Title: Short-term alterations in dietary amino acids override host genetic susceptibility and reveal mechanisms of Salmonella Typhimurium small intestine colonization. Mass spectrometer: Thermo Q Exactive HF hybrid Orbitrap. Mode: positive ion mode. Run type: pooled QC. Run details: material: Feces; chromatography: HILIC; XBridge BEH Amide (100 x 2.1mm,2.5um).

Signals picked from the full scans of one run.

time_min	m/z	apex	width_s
4.81	310.1734	6.6e5	4
4.81	405.1766	4.6e5	4
4.81	221.0920	4.3e5	6
4.82	128.1309	3.3e6	2
4.82	144.0808	1.1e6	5
4.82	209.1193	1.0e6	6
4.82	314.2071	5.9e5	7
4.83	146.0601	2.0e6	7
4.83	242.1862	6.8e5	7
4.83	543.3499	4.4e5	8
4.83	170.0601	4.1e5	7
4.83	227.0790	2.3e6	5
4.83	167.0833	8.5e5	2
4.83	130.0650	5.5e5	6
4.83	366.1658	4.4e5	6
4.83	566.1584	4.2e5	7
4.83	374.2283	4.2e5	4
4.83	373.2443	1.5e6	13
4.83	617.2715	5.9e5	5
4.83	523.2395	4.1e5	5
4.84	118.0650	2.8e6	5
4.84	131.0491	2.0e6	3
4.84	149.0598	1.6e6	7
4.84	107.0491	1.3e6	6
4.84	399.2600	1.1e6	7
4.84	192.0928	7.0e5	6
4.84	249.0609	4.4e5	5
4.84	481.2574	4.2e5	4
4.84	387.2599	1.4e6	5
4.84	565.1550	1.2e6	8
4.84	173.1302	1.2e6	2
4.84	91.0545	1.0e6	7
4.84	239.1365	7.5e5	4
4.84	544.3340	4.1e5	4
4.85	165.5455	4.6e5	7
4.85	131.0492	2.2e6	4
4.85	167.0834	8.8e5	2
4.85	215.1390	6.5e5	7
4.85	392.1813	6.0e5	9
4.85	166.6297	4.6e5	7
4.86	146.1176	1.9e6	2
4.86	186.0874	6.0e5	6
4.86	681.3776	4.6e5	7
4.86	607.3811	9.9e5	7
4.86	587.1370	8.9e5	6
4.86	173.1303	1.4e6	3
4.86	324.1891	4.2e5	8
4.87	127.1247	1.2e6	7
4.87	524.2537	1.7e6	6
4.87	167.0835	7.8e5	3
4.87	366.2022	5.6e5	6
4.88	630.3817	6.1e5	6
4.88	166.0830	1.1e6	3
4.88	451.2525	1.1e6	9
4.88	546.2356	6.7e5	5
4.88	236.1222	4.7e5	8
4.89	429.2706	3.4e6	10
4.89	514.3235	1.2e6	9
4.89	145.1336	9.1e5	7
4.89	232.1292	7.9e5	6
4.89	428.2043	5.7e5	7
4.89	395.2263	4.5e5	11
4.89	86.0968	2.2e6	1
4.91	74.0964	2.8e6	6
4.91	789.4501	7.2e5	7
4.92	162.0761	4.7e5	6
4.93	417.2705	4.6e5	8
4.93	867.4242	4.4e5	6
4.93	385.2443	7.3e5	10
4.93	320.1637	5.9e5	10
4.94	308.1967	3.9e5	6
4.94	256.1767	1.4e6	7
4.96	500.2713	6.8e5	5
4.96	104.1071	7.0e5	14
4.97	141.0659	1.7e6	5
4.97	164.1282	1.0e6	6
4.97	513.2377	6.7e5	4
4.97	285.1207	6.0e5	7
4.97	534.2958	6.0e5	4
4.97	369.1767	5.5e5	6
4.97	679.3831	4.8e5	7
4.97	391.1586	4.4e5	6
4.98	504.2814	3.9e5	7
4.98	470.2972	1.0e6	8
4.98	123.0552	4.8e5	6
4.99	188.0707	1.4e6	3
4.99	272.1239	6.5e5	6
4.99	92.0372	6.1e5	47
4.99	647.3933	5.9e5	7
4.99	294.1058	5.2e5	5
5.00	283.0899	3.1e6	4
5.00	281.1495	2.9e6	5
5.00	403.2186	1.5e6	5
5.00	133.0989	1.0e6	6
5.00	132.4873	4.9e5	6
5.00	249.1267	3.1e6	5
5.00	148.0604	7.5e5	5
5.00	794.4827	7.3e5	5
5.00	305.1454	7.1e5	5
5.00	498.2907	5.2e5	4
5.00	685.3700	4.9e5	5
5.00	131.7182	4.8e5	7
5.01	261.1081	3.6e6	5
5.01	392.2025	2.3e6	4
5.01	302.1498	1.7e6	6
5.01	663.3882	1.4e6	6
5.01	456.2814	7.2e5	8
5.01	543.1910	6.3e5	4
5.01	650.3845	8.9e5	5
5.01	358.1970	7.5e5	9
5.01	346.2335	5.1e5	11
5.01	550.3239	6.0e5	7
5.02	157.1085	7.8e5	6
5.02	664.3916	5.2e5	5
5.02	176.0918	5.0e5	5
5.02	532.2938	5.0e5	7
5.03	549.3204	1.7e6	8
5.03	421.1339	6.9e5	6
5.03	553.3344	5.1e5	9
5.04	359.2287	1.7e6	8
5.04	629.4063	1.5e6	5
5.04	381.2107	6.0e5	6
5.04	120.0808	2.4e6	2
5.04	366.2022	6.7e5	6
5.04	443.1159	5.9e5	5
5.05	132.1050	8.3e5	3
5.05	112.0505	1.9e6	7
5.05	588.1617	5.9e5	4
5.05	600.2916	5.1e5	20
5.06	565.1762	2.4e6	6
5.06	118.0862	2.1e6	6
5.06	244.0929	1.6e6	7
5.06	433.1341	1.1e6	6
5.06	678.4184	4.7e5	13
5.06	696.2708	4.6e5	4
5.06	487.1783	4.3e5	4
5.06	172.1081	2.4e6	5
5.06	127.0390	4.9e5	6
5.07	587.1583	2.6e6	5
5.07	447.0921	6.4e5	9
5.07	391.2011	5.0e5	4
5.07	713.4555	2.0e6	5
5.07	360.1915	5.8e5	43
5.07	549.3031	4.0e5	4
5.11	74.0964	3.2e6	17
5.11	255.1588	5.8e5	7
5.12	587.1377	5.1e5	6
5.13	399.2602	6.2e5	7
5.13	118.0862	2.7e6	2
5.13	384.1765	4.4e5	5
5.14	613.2622	7.6e5	6
5.14	305.0768	1.9e6	5
5.15	531.3101	1.0e6	6
5.15	259.1289	6.5e5	5
5.15	728.3450	4.1e5	4
5.15	166.0864	2.4e6	4
5.15	513.2995	7.9e5	6
5.15	581.2753	6.9e5	5
5.15	100.0759	6.3e5	2
5.15	289.1394	5.4e5	5
5.15	544.3117	4.9e5	7
5.16	313.1216	1.0e6	5
5.16	727.8433	5.2e5	5
5.17	145.1085	1.6e6	6
5.17	365.1918	6.3e5	5
5.17	288.1918	1.3e6	7
5.17	204.0327	8.8e5	5
5.17	116.0705	6.2e5	24
5.17	227.1026	5.2e5	29
5.18	100.0759	7.9e5	3
5.18	464.2504	4.6e5	7
5.18	215.1392	2.4e6	1
5.18	120.0808	1.0e6	8
5.19	945.5321	1.5e6	5
5.19	635.3817	1.0e6	5
5.19	965.5077	9.3e5	10
5.19	584.2550	4.4e5	5
5.20	402.1605	4.5e5	4
5.21	325.1393	1.1e6	6
5.22	294.1812	4.1e5	5
5.22	345.2131	1.7e6	10
5.23	183.0799	7.1e5	6
5.24	461.2427	8.3e5	7
5.24	407.1159	4.5e5	6
5.25	74.0964	2.7e6	2
5.25	516.2287	7.4e5	4
5.25	679.3832	6.1e5	8
5.25	800.4872	5.4e5	4
5.25	237.1234	1.5e6	2
5.25	367.1951	4.1e5	10
5.26	216.1425	2.2e6	5
5.26	426.1803	6.8e5	6
5.26	609.2509	8.9e5	6
5.26	210.0373	6.5e5	5
5.26	435.1472	5.9e5	6
5.26	445.2655	4.5e5	5
5.28	359.2287	2.8e6	5
5.28	276.1343	9.2e5	9
5.28	318.2023	9.1e5	10
5.28	517.2769	8.9e5	4
5.28	456.2074	6.1e5	4
5.28	841.4816	5.5e5	12
5.28	575.3186	3.9e5	5
5.28	543.3500	3.9e5	5
5.28	237.1234	2.1e6	3
5.28	381.2107	5.3e5	4
5.29	565.2979	1.1e6	4
5.29	225.1209	1.1e6	5
5.29	347.0947	6.2e5	4
5.30	320.1640	6.2e5	4
5.30	373.2445	5.3e5	4
5.30	431.2863	4.6e5	5
5.30	306.0808	4.5e5	6
5.30	403.2550	2.9e6	5
5.30	269.0743	7.5e5	4
5.30	330.2022	6.3e5	14
5.30	134.1062	6.1e5	6
5.30	614.3870	5.9e5	5
5.30	389.2393	5.5e5	9
5.30	352.1867	4.7e5	7
5.31	131.1180	1.1e6	6
5.31	300.1917	8.9e5	13
5.31	644.3938	8.2e5	4
5.31	425.2369	7.7e5	5
5.31	601.2973	5.7e5	7
5.31	502.3235	4.7e5	3
5.31	587.2804	4.5e5	4
5.31	276.1441	4.5e5	5
5.31	284.0989	2.0e6	5
5.31	378.1870	7.9e5	4
5.31	556.2766	7.2e5	4
5.31	247.0925	5.8e5	4
5.31	114.0913	4.4e5	7
5.32	416.2291	5.6e5	6
5.32	404.1527	5.9e5	4
5.32	152.0568	9.2e5	5
5.33	158.1177	1.2e6	6
5.33	274.1760	1.0e6	4
5.33	332.2179	5.0e5	8
5.34	959.5207	7.5e5	4
5.34	449.2393	4.1e5	4
5.34	288.1918	2.8e6	4
5.34	416.2503	7.8e5	4
5.34	227.1390	7.3e5	7
5.34	310.1736	7.0e5	4
5.35	264.1442	5.9e5	5
5.35	360.2127	4.6e5	6
5.35	74.0964	2.9e6	7
5.35	202.1187	1.4e6	9
5.36	281.1496	1.5e6	3
5.36	599.3164	1.1e6	3
5.36	87.1002	1.1e6	2
5.36	228.1708	7.4e5	5
5.36	312.1916	5.5e5	10
5.37	84.9117	8.9e5	5
5.37	311.1601	1.0e6	6
5.37	326.1476	9.0e5	2
5.37	247.1112	6.5e5	3
5.37	441.2110	4.1e5	2
5.37	86.9090	4.0e5	4
5.38	615.2903	1.6e6	2
5.38	241.0949	8.7e5	2
5.38	312.1319	4.7e5	2
5.38	338.1476	4.3e5	2
5.38	199.1191	4.3e5	4
5.39	260.0531	5.3e5	8
5.39	86.0969	2.6e6	2
5.40	122.9245	5.9e5	1
5.41	248.1493	1.1e6	5
5.42	74.0964	2.9e6	3
5.43	74.0964	2.8e6	8
5.43	122.9245	2.5e6	1
5.43	206.8860	9.5e5	1
5.43	237.1234	7.6e5	4
5.44	307.1652	4.2e5	4
5.45	156.0422	5.7e5	1
5.46	124.9227	1.1e6	2
5.46	156.0422	3.4e6	1
5.47	458.7698	1.2e6	5
5.48	231.0630	4.7e5	4
5.48	206.8859	3.2e6	4
5.48	374.8084	6.9e5	4
5.49	133.0318	4.1e5	1
5.49	542.7313	1.2e6	5
5.49	626.6925	5.7e5	5
5.49	544.7292	5.6e5	5
5.49	460.7678	5.2e5	5
5.49	710.6537	4.8e5	5
5.49	668.4338	4.6e5	6
5.49	794.6150	4.2e5	6
5.50	144.1020	2.0e6	2
5.51	124.9226	1.2e6	2
5.51	182.0579	6.8e5	4
5.53	257.0532	5.9e5	4
5.53	393.8926	5.9e5	3
5.53	144.1020	3.0e6	5
5.53	513.2992	1.5e6	6
5.53	309.9312	6.3e5	3
5.54	225.9700	3.2e6	4
5.54	227.9682	4.7e5	1
5.54	552.2299	4.7e5	4
5.55	74.0964	2.5e6	2
5.55	219.0975	3.9e5	4
5.55	104.0529	2.4e6	4
5.55	684.3559	1.1e6	7
5.56	151.0617	2.1e6	5
5.56	152.0541	1.8e6	5
5.56	226.1549	2.5e6	6
5.56	117.7617	8.5e5	5
5.56	412.9767	6.9e5	3
5.56	102.0551	4.7e5	5
5.57	235.1652	3.5e6	3
5.57	118.4119	8.0e5	5
5.57	162.1237	6.0e5	5
5.57	433.2654	4.9e5	4
5.57	343.2337	4.0e5	4
5.58	140.0682	1.1e6	4
5.59	257.1469	8.7e5	3
5.59	92.0372	5.7e5	17
5.60	389.2391	7.5e5	6
5.61	298.1163	1.1e6	2
5.61	324.1319	1.0e6	2
5.61	271.1053	9.9e5	2
5.61	312.1318	1.3e6	2
5.61	132.1019	1.1e6	20
5.61	274.1759	9.4e5	10
5.61	722.3118	8.7e5	3
5.61	427.1953	8.2e5	2
5.61	382.2446	5.6e5	3
5.62	106.0863	7.4e5	5
5.62	524.2481	7.0e5	2
5.62	204.1231	1.0e6	4
5.62	342.1425	7.7e5	3
5.62	213.1234	4.3e5	5
5.62	370.1737	3.9e5	3
5.63	262.1186	4.7e5	4
5.63	486.2921	7.8e5	4
5.63	634.2113	4.6e5	5
5.64	279.1338	1.3e6	16
5.64	332.2178	7.8e5	4
5.64	74.0964	2.9e6	9
5.65	373.2443	4.3e5	4
5.65	233.1496	2.9e6	9
5.66	283.1399	4.0e5	6
5.66	223.1077	1.6e6	4
5.66	304.1865	1.5e6	4
5.66	264.1341	1.4e6	3
5.66	403.2548	8.3e5	4
5.66	668.4336	7.0e5	7
5.66	397.1846	4.2e5	3
5.67	359.2285	2.7e6	4
5.67	286.1759	1.1e6	11
5.67	345.2130	8.0e5	4
5.67	360.2126	6.5e5	8
5.67	409.2443	6.3e5	4
5.67	657.3079	6.0e5	5
5.67	383.2285	5.0e5	4
5.67	184.0638	9.7e5	4
5.67	104.0706	1.9e6	1
5.67	170.1627	1.6e6	1
5.67	401.2392	6.3e5	6
5.67	281.1494	4.7e5	4
5.67	291.1630	4.7e5	5
5.68	286.1395	1.3e6	4
5.68	171.1629	1.1e6	3
5.68	346.1970	7.2e5	7
5.68	297.1443	9.6e5	5
5.68	171.1787	6.6e5	2
5.68	168.0657	5.9e5	4
5.68	351.1758	4.6e5	4
5.69	104.0706	2.5e6	3
5.69	285.1555	9.5e5	4
5.69	102.0914	8.6e5	4
5.69	318.2021	6.3e5	4
5.69	358.1969	5.1e5	5
5.69	86.0604	5.0e5	4
5.69	558.1861	2.3e6	3
5.69	221.0954	1.4e6	4
5.69	544.3113	1.1e6	4
5.69	535.0893	9.3e5	5
5.69	130.0498	6.8e5	3
5.69	344.1450	6.5e5	4
5.69	357.2129	5.1e5	5
5.69	378.1691	5.1e5	5
5.69	227.1025	4.4e5	5
5.69	205.1006	4.0e5	4
5.69	337.1714	3.9e5	3
5.69	266.1345	3.9e5	3
5.70	172.1662	1.5e6	4
5.70	260.1604	1.3e6	6
5.70	316.1865	1.0e6	6
5.70	176.1282	7.8e5	4
5.70	440.1120	7.5e5	4
5.70	264.1076	6.4e5	4
5.70	578.2301	4.7e5	3
5.70	258.1084	4.1e5	4
5.70	514.1601	9.4e5	4
5.70	208.0638	8.7e5	4
5.70	498.2881	6.4e5	7
5.70	87.0444	5.5e5	4
